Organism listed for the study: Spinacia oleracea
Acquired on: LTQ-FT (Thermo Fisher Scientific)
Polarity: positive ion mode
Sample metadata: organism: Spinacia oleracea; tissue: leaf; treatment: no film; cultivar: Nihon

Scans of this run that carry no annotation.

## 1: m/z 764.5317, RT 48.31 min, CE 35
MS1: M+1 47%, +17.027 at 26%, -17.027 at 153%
MZ;intensity
307.2613;5
309.3372;3
333.3227;2
335.1609;9
337.2150;2
395.2662;2
405.2847;2
449.2845;3
469.3481;2
475.3627;5
489.5912;2
493.3231;5
511.4367;3
567.5074;20
585.4011;100
693.3866;2
729.3259;8
746.9727;2

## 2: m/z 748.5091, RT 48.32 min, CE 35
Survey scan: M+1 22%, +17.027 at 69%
MZ;intensity
231.1568;6
261.9875;4
277.1566;6
308.2946;5
351.2440;9
431.2847;5
584.5460;13
585.5114;20
586.5573;74
589.4120;90
606.5638;6
607.3356;61
610.4144;4
652.6002;7
670.6412;4
694.4478;12
712.1604;11
730.2323;100

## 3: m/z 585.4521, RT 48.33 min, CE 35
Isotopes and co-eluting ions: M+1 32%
MZ;intensity
307.3398;5
309.2211;6
335.3253;6
337.3181;6
369.4299;5
395.3146;6
447.2691;8
461.2632;8
473.4106;6
475.3357;23
487.3835;7
489.4797;7
493.3204;48
501.3576;10
511.4247;23
515.2658;6
529.3093;7
567.3923;100

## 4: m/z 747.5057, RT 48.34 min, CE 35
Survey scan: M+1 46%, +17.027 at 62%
MZ;intensity
307.3310;6
333.2788;3
335.3709;5
343.2869;4
359.2153;7
377.4152;8
461.3960;8
497.3215;3
567.3193;4
583.2451;5
585.4221;100
606.5052;22
609.5869;4
651.6725;5
669.3126;9
693.4138;17
711.3187;22
729.3593;47

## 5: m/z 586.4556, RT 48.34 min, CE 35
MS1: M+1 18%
MZ;intensity
337.2698;7
355.2498;7
381.3633;8
395.1621;8
461.3240;9
473.3933;11
475.3706;26
476.3902;11
487.2958;9
493.3378;66
494.4656;29
501.3398;7
511.3179;31
512.3626;16
529.3540;9
549.3688;8
567.3754;100
568.3973;53

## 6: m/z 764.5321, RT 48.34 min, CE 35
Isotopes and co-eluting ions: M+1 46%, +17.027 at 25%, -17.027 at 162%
MZ;intensity
307.3511;4
309.3421;2
333.2956;2
335.2935;13
351.3562;3
407.2018;2
421.3742;2
437.3682;2
475.3843;3
477.5045;2
493.5393;7
511.4627;4
515.4844;2
529.2905;2
567.4229;17
585.4109;100
665.8448;2
729.3160;14

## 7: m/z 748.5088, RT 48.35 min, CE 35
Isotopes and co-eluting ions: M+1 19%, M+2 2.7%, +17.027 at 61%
MZ;intensity
277.1647;6
287.3411;9
313.1666;8
494.5019;9
547.4113;7
568.4495;7
585.1516;29
586.3069;98
588.9888;27
589.6235;47
606.6989;14
607.3615;31
652.0731;6
670.2206;21
693.8293;13
694.6356;8
712.4544;27
730.2496;100

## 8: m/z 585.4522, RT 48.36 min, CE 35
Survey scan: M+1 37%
MZ;intensity
295.2794;5
333.3385;5
335.3284;6
337.2571;6
351.2890;5
381.4388;6
409.2578;7
461.4705;8
473.3962;6
475.4006;23
487.3849;8
493.3550;51
501.2825;7
511.4467;24
515.3583;9
529.4667;8
549.3712;11
567.4352;100

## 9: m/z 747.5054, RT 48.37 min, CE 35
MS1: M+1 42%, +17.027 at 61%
MZ;intensity
257.2711;3
307.2634;3
415.1414;3
461.2005;4
475.4786;3
493.7133;3
567.6188;3
583.4153;4
585.3691;100
605.7084;9
606.5624;17
651.5156;8
663.5019;3
669.2238;7
675.4041;7
693.4423;20
711.3920;25
729.2304;43

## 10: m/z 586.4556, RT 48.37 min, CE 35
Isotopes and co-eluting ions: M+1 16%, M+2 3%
MZ;intensity
199.1835;7
369.3399;7
395.3373;8
461.3347;10
473.3416;7
475.2446;28
476.3249;11
487.2924;10
493.3388;61
494.3513;26
501.3517;10
511.3677;22
512.4621;11
515.3015;9
529.3632;10
549.3018;7
567.3660;100
568.4597;46

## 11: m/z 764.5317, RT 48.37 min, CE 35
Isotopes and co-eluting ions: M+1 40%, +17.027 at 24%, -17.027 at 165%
MZ;intensity
259.3043;2
309.2915;4
335.3328;8
337.0800;3
351.3757;2
391.3798;3
409.4684;2
465.1998;3
475.4128;3
493.4742;3
501.3115;2
511.4540;3
567.4525;21
585.3984;100
665.4534;3
728.8414;8
729.4594;5
747.6567;2

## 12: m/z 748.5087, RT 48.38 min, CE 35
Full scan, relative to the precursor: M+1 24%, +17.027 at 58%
MZ;intensity
277.1288;6
313.1952;9
323.3239;6
403.0980;6
457.3748;6
461.3489;12
504.5908;8
585.6215;38
586.5153;100
589.4223;80
597.8420;5
607.1788;50
628.4567;8
670.1307;10
676.4114;9
694.4556;20
712.4536;38
730.2022;83

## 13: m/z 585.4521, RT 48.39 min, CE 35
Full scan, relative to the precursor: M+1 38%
MZ;intensity
255.3206;6
309.3201;8
335.3304;6
337.3043;5
351.3815;5
389.2714;6
395.3057;5
409.4763;5
447.3596;6
461.3857;7
475.3901;31
487.3833;11
493.3658;52
501.4232;10
511.4244;24
515.4365;6
529.4056;9
567.3740;100

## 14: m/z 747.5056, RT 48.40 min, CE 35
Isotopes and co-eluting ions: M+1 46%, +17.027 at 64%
MZ;intensity
283.1372;4
307.2189;4
377.4331;5
478.9231;4
525.5095;3
567.3290;3
583.4688;10
585.3555;100
597.4265;4
605.4521;3
606.4953;16
637.3103;3
651.2806;6
669.2319;5
675.1285;3
693.3956;14
711.3741;14
729.3041;38

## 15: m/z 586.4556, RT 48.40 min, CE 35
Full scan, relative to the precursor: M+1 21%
MZ;intensity
309.2833;8
335.3289;9
355.1711;9
409.1379;8
461.3199;9
473.4286;7
475.3298;27
476.3558;18
487.3099;11
493.3820;68
494.5155;35
501.4056;11
511.3616;28
512.4174;14
515.2053;8
529.1902;12
567.3722;100
568.3703;61

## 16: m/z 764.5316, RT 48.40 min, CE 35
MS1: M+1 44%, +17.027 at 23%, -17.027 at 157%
MZ;intensity
291.3024;3
307.1893;8
309.3855;4
333.3547;2
335.1949;14
337.2878;2
391.4012;2
475.3270;6
487.4291;4
493.4660;10
511.2974;10
567.3576;19
584.7791;5
585.4730;100
665.5764;2
711.3952;2
729.1588;13
746.7452;3

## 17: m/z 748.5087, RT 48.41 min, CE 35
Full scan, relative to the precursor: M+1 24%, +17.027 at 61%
MZ;intensity
276.9965;8
313.3365;4
540.6866;5
585.4876;15
586.4763;71
589.4199;45
598.6022;6
605.2626;10
607.2908;41
610.1636;6
627.4095;5
638.3174;5
664.7200;5
670.3327;8
676.4473;9
694.4431;12
712.3239;11
730.2811;100

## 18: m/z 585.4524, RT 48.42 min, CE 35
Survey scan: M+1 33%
MZ;intensity
213.1381;7
307.2243;6
335.3273;7
355.3027;7
381.2486;6
447.4238;7
457.4001;6
461.3233;6
473.3607;7
475.3720;21
487.4222;10
493.4916;51
501.4048;11
511.3996;25
515.4056;8
529.4772;7
549.3615;9
567.3963;100

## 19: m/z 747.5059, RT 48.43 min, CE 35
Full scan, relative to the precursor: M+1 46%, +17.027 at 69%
MZ;intensity
307.0739;7
359.3457;3
404.9048;6
421.4391;3
461.1462;4
479.2427;3
495.2830;3
567.4461;4
575.5302;3
583.5323;8
585.4087;100
606.4418;15
627.5655;3
651.4194;6
675.4140;5
693.3869;21
711.3662;39
729.1772;50

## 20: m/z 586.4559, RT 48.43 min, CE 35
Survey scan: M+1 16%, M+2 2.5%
MZ;intensity
227.2768;7
309.3345;10
395.1923;9
461.3101;9
473.2708;8
475.3959;25
476.4620;13
487.4059;11
493.3506;60
494.4095;29
501.2789;11
511.3318;22
512.4256;15
515.3056;7
529.3355;13
549.3604;8
567.3519;100
568.3771;58

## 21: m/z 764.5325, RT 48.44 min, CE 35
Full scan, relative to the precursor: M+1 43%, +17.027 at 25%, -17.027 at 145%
MZ;intensity
307.2697;5
309.1314;7
333.2158;3
335.2823;7
337.2841;5
423.4808;3
475.3864;4
487.5333;2
489.1356;3
493.4734;6
501.4128;6
511.4438;4
515.1158;4
567.3543;21
585.3775;100
665.3541;3
711.2474;3
729.2715;10

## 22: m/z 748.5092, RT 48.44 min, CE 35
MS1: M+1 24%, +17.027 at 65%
MZ;intensity
310.1459;6
350.2546;8
351.4166;7
462.3765;8
528.2712;8
550.7714;7
567.2078;7
584.7050;15
585.8301;29
586.4750;100
589.2797;51
598.2867;12
607.3796;42
676.3143;7
690.3703;7
694.4272;29
712.1820;20
730.2530;63

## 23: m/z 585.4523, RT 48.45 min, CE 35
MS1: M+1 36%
MZ;intensity
213.1342;6
307.3078;6
309.2932;7
333.3440;7
335.2945;6
395.3878;6
433.4258;6
461.3275;8
473.4567;6
475.3542;25
487.3043;9
493.3235;55
501.3209;6
511.3473;27
515.2988;7
529.4998;7
549.4623;8
567.3615;100

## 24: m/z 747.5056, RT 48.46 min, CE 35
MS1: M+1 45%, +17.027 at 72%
MZ;intensity
307.3764;6
419.3094;5
433.4182;4
451.2994;3
567.4531;6
584.5947;8
585.5511;100
597.2408;3
605.8043;5
606.5773;26
609.4451;4
627.4344;8
651.3911;9
669.5645;8
675.4702;11
693.4036;11
711.4763;30
729.3400;41

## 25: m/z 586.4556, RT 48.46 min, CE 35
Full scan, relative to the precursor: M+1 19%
MZ;intensity
307.2220;6
369.2895;6
395.3950;11
461.2920;11
473.4415;7
475.4099;25
476.3874;10
487.2917;11
493.2896;64
494.3598;29
501.3880;9
511.3559;28
512.5170;12
515.2736;6
529.3844;8
549.3898;8
567.3875;100
568.3925;55

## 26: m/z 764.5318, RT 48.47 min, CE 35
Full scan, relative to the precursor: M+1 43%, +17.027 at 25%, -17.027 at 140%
MZ;intensity
307.3237;5
317.1643;2
333.2129;2
335.2783;3
337.3029;4
341.1667;2
351.2307;3
433.3297;2
461.4052;2
475.4385;5
487.5590;3
493.4346;7
501.4588;5
511.5107;5
539.5868;3
567.3539;21
585.3896;100
729.2465;13

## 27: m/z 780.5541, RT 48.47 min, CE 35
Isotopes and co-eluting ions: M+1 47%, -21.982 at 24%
MZ;intensity
307.1473;15
309.3552;8
335.0978;29
336.3689;21
460.4581;9
494.3310;21
500.2936;12
502.4088;19
512.5311;6
518.0480;12
520.1726;9
567.2758;8
568.4150;32
569.6078;8
585.4682;30
586.4028;100
587.4446;30
705.5156;7

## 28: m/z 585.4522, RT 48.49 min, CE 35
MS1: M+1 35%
MZ;intensity
231.2486;6
309.2700;6
337.3333;7
409.3766;6
461.2825;8
473.4091;6
475.3067;26
487.3643;14
489.3043;6
493.3756;62
501.2933;9
511.3585;29
515.4177;6
529.3824;9
531.4421;7
543.4282;6
549.3978;8
567.3489;100

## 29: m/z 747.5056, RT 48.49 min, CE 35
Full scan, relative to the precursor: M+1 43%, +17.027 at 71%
MZ;intensity
307.2490;4
335.1956;4
375.2378;5
479.2064;6
497.2250;5
527.6205;3
529.2946;4
567.3723;14
583.4382;6
585.3489;100
585.9614;4
606.4312;24
651.3054;12
669.3151;5
675.1926;5
693.4425;11
711.5100;23
729.2342;53

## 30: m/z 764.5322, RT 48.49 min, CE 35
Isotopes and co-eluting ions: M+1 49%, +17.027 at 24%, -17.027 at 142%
MZ;intensity
307.2734;8
333.2177;5
335.3359;10
367.3726;3
375.2157;3
391.3058;2
409.2990;2
473.4049;2
475.4786;2
487.5770;2
493.3618;7
501.3656;3
511.4037;3
549.4399;2
567.4671;19
585.4082;100
665.3509;3
729.3273;12

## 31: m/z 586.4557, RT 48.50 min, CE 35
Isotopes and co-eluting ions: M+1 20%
MZ;intensity
213.1780;7
335.2864;7
337.3425;7
355.3552;8
461.4356;8
473.3958;7
475.3693;23
476.3556;13
487.4055;12
493.3631;63
494.4631;35
501.3190;7
511.3259;28
512.4239;16
529.4377;8
549.3603;8
567.4083;100
568.4059;62

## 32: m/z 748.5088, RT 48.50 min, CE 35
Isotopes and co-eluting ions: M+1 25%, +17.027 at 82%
MZ;intensity
311.0518;5
322.3470;4
351.1555;8
415.2970;5
502.3523;6
530.7141;6
536.5582;5
585.2028;22
586.4525;100
589.3303;28
606.9002;8
607.5589;12
628.3184;4
658.3124;5
694.4402;9
699.3810;4
712.4445;19
730.3315;33

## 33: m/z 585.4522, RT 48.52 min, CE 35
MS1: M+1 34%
MZ;intensity
215.2507;7
309.2323;7
335.3166;8
341.3996;6
355.4203;6
383.4407;6
409.3975;6
447.2311;7
461.4518;8
475.3360;23
487.3048;8
493.3773;67
501.3036;9
511.3719;29
515.4780;7
529.3599;9
549.4373;8
567.3553;100

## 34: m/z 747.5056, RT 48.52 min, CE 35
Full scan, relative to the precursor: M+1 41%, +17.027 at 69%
MZ;intensity
335.2078;4
369.4053;5
433.1820;5
451.0262;7
463.0654;4
469.2230;4
543.6219;4
585.4410;100
605.3495;7
606.4461;18
627.6041;5
651.5102;5
663.2848;4
669.3568;4
675.3248;13
693.3541;17
711.2653;42
729.3186;68

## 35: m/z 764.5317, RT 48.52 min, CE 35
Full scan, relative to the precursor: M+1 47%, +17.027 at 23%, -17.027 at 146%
MZ;intensity
307.1601;6
309.3240;4
328.9880;2
333.1765;3
335.2845;6
337.3602;2
395.4347;3
419.2890;3
423.2919;3
475.2398;3
493.4608;3
543.3364;3
567.4656;22
584.8471;7
585.4514;100
711.2702;3
729.3398;6
745.5135;3

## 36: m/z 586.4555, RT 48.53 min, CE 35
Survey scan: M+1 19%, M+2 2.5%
MZ;intensity
213.2294;8
309.3270;8
337.2764;8
381.2359;10
395.3452;7
461.2878;8
475.3814;27
476.3655;10
487.2531;11
493.3898;67
494.3545;33
501.2980;10
511.3387;28
512.4579;12
529.4030;9
549.4280;10
567.3689;100
568.4976;52

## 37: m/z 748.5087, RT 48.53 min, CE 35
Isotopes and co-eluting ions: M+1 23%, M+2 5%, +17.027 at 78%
MZ;intensity
318.7205;7
329.3123;7
403.4778;7
470.4437;10
483.3892;9
568.3779;10
585.4557;22
586.3616;100
589.1738;29
607.4189;29
611.4366;10
666.5923;10
669.2348;7
670.3640;8
673.9500;10
694.5847;16
712.4540;20
730.3044;42

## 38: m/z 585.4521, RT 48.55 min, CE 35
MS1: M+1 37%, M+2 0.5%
MZ;intensity
309.2878;7
317.2963;6
335.3198;6
381.3333;6
391.2595;7
395.2471;9
423.3865;6
461.3286;7
475.3398;24
487.4661;10
489.3661;7
493.4239;56
501.3744;10
511.4301;29
515.3075;6
529.3887;8
549.4384;9
567.4097;100

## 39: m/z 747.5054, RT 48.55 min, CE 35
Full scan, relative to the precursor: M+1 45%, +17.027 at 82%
MZ;intensity
323.1154;7
369.3223;8
405.1854;6
461.3409;6
515.0429;5
567.3010;16
584.9149;26
585.5484;100
605.6452;8
606.6225;31
609.5449;8
639.4857;5
669.5230;11
675.5328;9
693.2262;9
711.2403;25
729.2040;57
730.0340;7

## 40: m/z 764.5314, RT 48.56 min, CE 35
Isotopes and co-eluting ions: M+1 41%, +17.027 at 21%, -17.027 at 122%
MZ;intensity
295.1170;2
305.1572;2
306.7599;2
309.3154;3
315.1317;2
335.2128;9
385.3292;2
471.5690;3
475.3332;2
493.3410;9
549.6327;2
567.4752;24
583.4857;2
585.3951;100
652.5577;2
665.8105;3
728.7435;4
729.3505;8

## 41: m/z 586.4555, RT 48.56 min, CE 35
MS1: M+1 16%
MZ;intensity
309.2448;6
337.3791;7
355.3174;7
381.1957;8
461.3553;9
473.3831;8
475.3757;27
476.3697;10
487.3563;10
493.3823;62
494.4319;25
511.3657;25
512.3839;10
515.2260;9
529.4266;8
549.3962;9
567.3782;100
568.4374;36

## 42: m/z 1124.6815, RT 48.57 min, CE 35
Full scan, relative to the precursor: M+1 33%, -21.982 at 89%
MZ;intensity
863.5201;2
864.5490;3
882.3817;1
899.6040;2
949.6810;2
967.4607;2
994.6399;4
995.5402;9
1037.5165;2
1038.5841;7
1062.4734;2
1065.7032;37
1066.5645;100
1067.5419;8
1096.5684;4
1105.5747;5
1106.6084;27
1107.7676;1

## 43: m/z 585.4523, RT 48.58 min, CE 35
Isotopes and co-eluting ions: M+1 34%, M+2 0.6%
MZ;intensity
307.3493;6
309.3011;7
335.2677;6
337.3324;7
367.2550;5
381.3835;8
395.3898;9
447.2007;6
461.4694;6
475.4004;21
487.4128;8
493.3699;56
501.3927;8
511.4480;23
515.3093;7
529.3765;6
549.4498;7
567.3682;100

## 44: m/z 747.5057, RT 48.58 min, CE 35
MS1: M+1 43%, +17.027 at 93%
MZ;intensity
307.2352;5
323.3027;6
369.4228;6
376.8649;4
387.1259;5
391.1354;5
493.4785;5
585.4338;100
597.8114;5
601.6818;7
605.4473;6
606.4448;31
651.3057;5
675.3300;8
693.2655;21
711.4094;18
728.7007;9
729.3630;35

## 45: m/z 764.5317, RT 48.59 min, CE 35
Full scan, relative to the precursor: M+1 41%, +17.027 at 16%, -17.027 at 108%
MZ;intensity
307.3045;2
329.3842;2
333.0671;3
335.1953;5
337.3173;4
355.0472;2
363.2939;2
461.3529;2
475.3892;5
477.3785;2
485.3492;3
493.3630;10
515.3834;4
567.4330;17
585.4492;100
666.7349;2
711.2594;2
729.2612;13

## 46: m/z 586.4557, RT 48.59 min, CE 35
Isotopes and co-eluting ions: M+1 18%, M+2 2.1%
MZ;intensity
309.2849;8
337.2888;8
395.3690;6
461.4715;8
473.1873;8
475.3715;24
476.4222;10
487.2803;9
493.3593;59
494.3878;24
501.3613;9
511.3384;26
512.3867;10
515.2978;9
529.3980;9
549.2968;8
567.3944;100
568.4332;46

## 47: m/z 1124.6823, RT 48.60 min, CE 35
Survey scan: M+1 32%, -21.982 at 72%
MZ;intensity
863.5312;2
864.5476;4
898.5013;2
899.5399;2
949.5385;2
994.4819;5
995.4895;8
1037.5513;2
1038.5728;7
1062.6066;2
1065.6338;46
1066.5767;100
1067.5353;7
1095.5262;2
1096.5596;4
1105.6660;11
1106.5581;26
1107.6552;2

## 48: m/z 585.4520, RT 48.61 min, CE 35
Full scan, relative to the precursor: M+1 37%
MZ;intensity
231.2773;6
309.3641;8
335.3491;8
337.2948;6
355.3719;7
381.3641;6
447.4315;6
461.3655;10
473.3852;8
475.3707;26
487.4656;9
493.3571;67
501.2388;9
511.3672;30
515.4488;8
529.4091;7
549.3036;7
567.4506;100

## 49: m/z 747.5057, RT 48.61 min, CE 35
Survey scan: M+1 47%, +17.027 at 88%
MZ;intensity
229.1753;3
247.1361;5
307.2021;9
335.3902;6
433.0894;4
447.6625;7
460.8112;3
539.9955;4
555.0384;4
565.4616;3
585.4016;100
606.3752;43
619.5045;4
665.3563;5
669.4101;5
693.3130;16
711.2762;19
729.3282;47

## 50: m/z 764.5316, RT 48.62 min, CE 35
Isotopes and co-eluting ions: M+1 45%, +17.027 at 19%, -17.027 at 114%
MZ;intensity
307.1752;6
333.3829;4
335.2379;7
337.2806;3
409.3265;4
433.3769;2
475.4973;3
487.4534;2
489.4083;2
493.3874;7
515.4742;2
567.4757;19
585.4709;100
666.3170;2
669.3215;2
728.8696;2
729.5143;11
746.7003;4

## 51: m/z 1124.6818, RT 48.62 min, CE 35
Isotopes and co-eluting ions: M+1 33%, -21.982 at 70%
MZ;intensity
863.4792;4
864.5365;3
898.5365;2
899.5862;2
949.5817;2
994.5071;7
995.5142;8
1037.5493;5
1038.6243;7
1062.5486;2
1065.5004;75
1066.5509;100
1067.5974;7
1095.5168;3
1096.5205;3
1105.5687;17
1106.5656;28
1107.6038;2

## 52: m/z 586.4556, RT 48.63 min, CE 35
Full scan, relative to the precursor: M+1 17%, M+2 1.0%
MZ;intensity
309.2744;7
337.3357;7
395.3552;8
461.3412;10
473.4695;8
475.3578;24
476.3511;12
487.4013;8
493.3798;69
494.4368;29
501.3526;8
511.3135;29
512.4091;11
515.3708;9
529.5009;10
549.4024;8
567.3426;100
568.4604;48

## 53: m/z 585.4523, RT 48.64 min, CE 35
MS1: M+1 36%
MZ;intensity
199.1055;8
213.2653;8
335.3226;7
337.2573;7
391.2155;6
395.4601;8
429.3589;7
461.2948;7
473.3619;9
475.3728;31
487.4391;11
493.3974;77
501.3488;9
511.4562;27
515.4548;11
529.4075;10
549.5882;8
567.4447;100

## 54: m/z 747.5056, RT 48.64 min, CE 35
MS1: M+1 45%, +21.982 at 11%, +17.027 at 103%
MZ;intensity
307.1296;8
377.3690;5
409.3374;6
417.1075;4
433.4213;9
583.4937;4
585.4731;100
597.2208;9
605.6080;9
606.4913;58
638.4887;5
655.6921;6
669.1625;8
675.4218;10
691.7515;4
693.4752;30
711.2361;37
729.3484;33

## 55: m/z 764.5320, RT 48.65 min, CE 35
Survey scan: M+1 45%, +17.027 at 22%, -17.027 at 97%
MZ;intensity
307.1684;6
309.2194;5
333.0976;3
335.3112;5
337.2202;4
341.1819;3
346.8126;4
375.3632;3
415.3657;2
475.3379;6
493.2982;7
501.3968;2
511.6638;3
515.4475;3
531.6066;3
567.3403;21
585.3853;100
729.2392;11

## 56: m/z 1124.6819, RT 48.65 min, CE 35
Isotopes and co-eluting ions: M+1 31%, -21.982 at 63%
MZ;intensity
863.8000;2
864.5533;3
882.5161;1
899.5619;2
949.4061;4
967.5125;1
994.4640;2
995.5292;10
1038.4656;7
1062.5121;2
1065.7953;23
1066.5847;100
1067.6665;11
1096.4531;4
1105.7283;2
1106.5726;27
1107.6113;2

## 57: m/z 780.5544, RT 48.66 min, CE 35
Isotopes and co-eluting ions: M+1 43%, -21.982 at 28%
MZ;intensity
302.0073;14
307.3682;10
336.2786;18
387.4450;13
500.1492;25
502.4978;15
512.5598;15
516.5194;11
518.2455;14
520.1680;11
567.6479;9
568.4221;39
569.4390;13
585.3856;17
586.5276;100
587.6384;20
682.3119;9
697.4841;15

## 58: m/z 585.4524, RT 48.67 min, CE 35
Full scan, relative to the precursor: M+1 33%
MZ;intensity
309.3540;6
313.3035;5
335.1768;7
337.3418;6
355.3712;6
395.3710;8
461.2975;8
473.4457;6
475.3970;28
487.4776;10
489.3481;6
493.3976;62
501.4055;8
511.4456;22
515.4091;8
529.4816;8
549.3571;8
567.4716;100

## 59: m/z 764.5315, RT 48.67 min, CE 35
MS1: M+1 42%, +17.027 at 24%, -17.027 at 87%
MZ;intensity
231.2901;2
255.1114;2
307.2658;8
309.1359;3
335.2616;5
337.3752;3
385.2950;2
395.2623;3
423.2609;2
475.4594;3
493.3700;4
501.2817;5
511.4111;6
566.8636;3
567.5543;24
585.3713;100
729.2520;9
746.3918;5

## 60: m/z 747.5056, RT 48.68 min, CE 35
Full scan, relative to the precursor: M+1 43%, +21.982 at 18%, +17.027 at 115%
MZ;intensity
371.1147;5
391.0650;7
405.3805;7
418.6545;5
443.3511;7
497.3741;7
567.6280;8
583.5297;6
585.3705;100
605.4445;11
606.3524;64
607.0804;7
651.3165;8
669.3560;9
673.2761;6
693.2689;18
711.4413;16
729.2635;61
